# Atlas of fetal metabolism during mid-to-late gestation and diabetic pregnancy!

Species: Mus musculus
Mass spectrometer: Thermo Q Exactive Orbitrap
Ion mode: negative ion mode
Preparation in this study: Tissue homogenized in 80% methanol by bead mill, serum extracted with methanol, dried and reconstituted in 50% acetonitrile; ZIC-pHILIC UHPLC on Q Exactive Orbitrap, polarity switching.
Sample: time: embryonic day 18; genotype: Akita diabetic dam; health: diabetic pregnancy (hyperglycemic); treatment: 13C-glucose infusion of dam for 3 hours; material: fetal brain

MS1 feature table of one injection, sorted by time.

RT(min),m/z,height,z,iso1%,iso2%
15.04,182.9872,8.5e4,-,-,-
15.04,235.9526,6.3e4,-,-,-
15.04,184.9364,1.8e4,-,-,-
15.04,238.9476,1.3e4,-,-,-
15.09,392.8624,4.4e4,-,-,-
15.09,251.9464,2.6e4,1,27,-
15.09,168.9599,2.4e4,-,-,-
15.09,256.8898,2.2e4,-,-,-
15.09,188.9534,2.1e4,-,-,-
15.09,94.9689,1.8e4,-,-,-
15.16,414.8438,3.4e4,-,-,-
15.16,184.9307,3.1e4,-,-,-
15.16,276.9255,1.4e4,-,-,-
15.16,270.8922,1.3e4,-,-,-
15.21,328.9240,2.1e5,1,17,9
15.21,156.9417,2.0e5,-,-,-
15.21,142.9617,2.0e4,-,-,-
15.21,234.9315,1.9e4,-,-,-
15.21,232.9361,1.4e4,-,-,-
15.21,198.9483,1.4e4,-,-,-
15.21,272.9160,1.3e4,-,-,-
15.27,314.8851,1.0e5,-,-,-
15.27,372.8753,2.4e4,-,-,-
15.27,410.8345,1.3e4,-,-,-
15.27,394.8586,1.3e4,-,-,-
15.33,172.9690,2.0e5,-,-,-
15.33,183.0306,5.9e4,-,-,-
15.33,154.9708,1.9e4,-,-,-
15.33,388.8531,1.7e4,-,-,-
15.33,152.9822,1.6e4,-,-,-
15.38,315.8846,1.9e4,-,-,-
15.44,232.9487,1.3e4,-,-,-
15.50,182.8978,7.9e4,-,-,-
15.50,332.8954,4.2e4,-,-,-
15.50,256.9151,1.4e4,-,-,-
15.55,254.9183,1.5e5,-,-,-
15.55,154.9583,5.1e4,-,-,-
15.61,354.8776,6.6e4,-,-,-
15.61,182.8949,5.2e4,-,-,-
15.61,320.8899,1.9e4,-,-,-
15.61,436.8254,1.5e4,-,-,-
15.67,182.9343,1.2e5,-,-,-
15.67,336.8671,3.9e4,-,-,-
15.72,222.9140,1.4e5,-,-,-
15.72,255.9179,2.1e4,-,-,-
15.72,199.0965,1.2e4,-,-,-
15.72,320.8951,1.2e4,-,-,-
15.79,194.9633,1.3e4,-,-,-
15.79,118.0076,1.2e4,-,-,-
15.84,183.0278,8.8e4,-,-,-
15.90,180.9569,1.0e5,1,15,-
15.90,306.8964,3.7e4,-,-,-
15.90,520.8077,1.8e4,-,-,-
15.90,248.9268,1.8e4,-,-,-
15.95,182.9372,1.2e5,-,-,-
15.95,94.9690,1.8e4,-,-,-
15.95,189.9574,1.7e4,-,-,-
16.01,206.9363,2.5e4,-,-,-
16.01,146.9646,1.8e4,-,-,-
16.01,156.9506,1.3e4,-,-,-
16.07,194.9511,1.1e5,-,-,-
16.07,376.8593,5.2e4,-,-,-
16.07,290.0285,3.8e4,-,-,-
16.07,272.0181,2.7e4,-,-,-
16.07,344.8518,1.8e4,-,-,-
16.07,410.8228,1.3e4,-,-,-
16.07,220.8861,1.3e4,-,-,-
16.07,542.7900,1.2e4,-,-,-
16.13,224.9146,5.7e4,-,-,-
16.13,312.0103,5.6e4,-,-,-
16.13,312.9009,5.4e4,-,-,-
16.13,262.9072,5.3e4,-,-,-
16.13,294.9107,4.6e4,-,-,-
16.13,276.9005,2.6e4,-,-,-
16.13,300.9032,1.8e4,-,-,-
16.13,332.8726,1.5e4,-,-,-
16.13,346.8758,1.3e4,-,-,-
16.13,224.9468,1.2e4,-,-,-
16.18,234.9439,4.9e4,-,-,-
16.18,342.8718,2.5e4,-,-,-
16.18,460.8416,2.4e4,-,-,-
16.18,260.9227,2.2e4,-,-,-
16.18,316.8922,2.2e4,-,-,-
16.18,442.8303,1.9e4,-,-,-
16.18,290.8875,1.5e4,-,-,-
16.18,299.8869,1.4e4,-,-,-
16.18,231.9142,1.2e4,-,-,-
16.24,246.9290,1.1e5,-,-,-
16.24,328.8781,9.1e4,-,-,-
16.24,288.8858,4.2e4,-,-,-
16.24,300.9157,2.9e4,-,-,-
16.24,426.8538,2.8e4,-,-,-
16.24,247.9110,2.0e4,-,-,-
16.24,343.8697,1.9e4,-,-,-
16.24,323.8732,1.8e4,-,-,-
16.30,394.8490,7.8e4,-,-,-
16.30,264.9076,4.4e4,-,-,-
16.30,434.8414,4.3e4,-,-,-
16.30,377.9817,4.1e4,-,-,-
16.30,448.8356,3.8e4,-,-,-
